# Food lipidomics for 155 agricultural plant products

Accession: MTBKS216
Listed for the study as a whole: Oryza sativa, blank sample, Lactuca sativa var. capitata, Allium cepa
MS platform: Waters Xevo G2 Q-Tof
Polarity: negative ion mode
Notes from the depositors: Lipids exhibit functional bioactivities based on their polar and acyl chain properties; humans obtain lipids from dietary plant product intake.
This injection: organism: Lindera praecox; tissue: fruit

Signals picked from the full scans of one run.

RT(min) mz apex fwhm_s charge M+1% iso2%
6.90 1156.9180 3.7e2 4 - - -
6.90 112.9993 2.4e2 2 - - -
6.90 300.2061 1.7e2 4 - - -
6.90 771.3836 2.8e2 4 - - -
6.90 722.4781 2.2e2 2 - - -
6.90 1422.9370 5.2e2 5 - - -
6.90 758.4577 4.9e2 10 - - -
6.90 1060.8245 3.8e2 2 - - -
6.90 757.4485 2.6e2 2 - - -
6.91 102.9384 1.6e2 3 - - -
6.92 780.4633 1.6e2 5 - - -
6.93 144.8794 5.3e2 3 - - -
6.93 1087.8070 3.9e2 5 - - -
6.93 324.7087 3.3e2 3 - - -
6.93 769.4003 1.5e2 5 - - -
6.95 1421.9578 7.0e2 4 1 69 -
6.95 1089.7899 2.0e2 4 - - -
6.96 645.4549 5.0e2 4 - - -
6.96 693.5531 2.7e2 5 - - -
6.96 159.9778 2.0e2 4 - - -
6.96 620.4837 1.9e2 5 - - -
6.96 1445.9180 6.2e2 3 - - -
6.96 646.5057 5.0e2 5 - - -
6.96 735.4618 2.8e2 11 - - -
6.96 772.4097 1.6e2 4 - - -
6.97 771.3729 3.2e2 3 - - -
6.97 619.4963 2.0e2 5 - - -
6.99 101.9320 6.2e2 3 - - -
7.00 756.4434 3.5e2 2 - - -
7.00 586.5253 2.7e2 3 - - -
7.01 674.4725 2.0e2 3 - - -
7.02 144.8782 4.9e2 4 - - -
7.02 699.4886 4.1e2 4 - - -
7.02 1469.9422 2.5e2 6 - - -
7.02 739.4462 2.5e2 4 - - -
7.02 791.4272 1.6e2 7 - - -
7.03 755.5591 4.3e2 2 - - -
7.03 134.0377 3.2e2 4 - - -
7.03 139.0073 2.0e2 7 - - -
7.03 763.4478 2.0e2 2 - - -
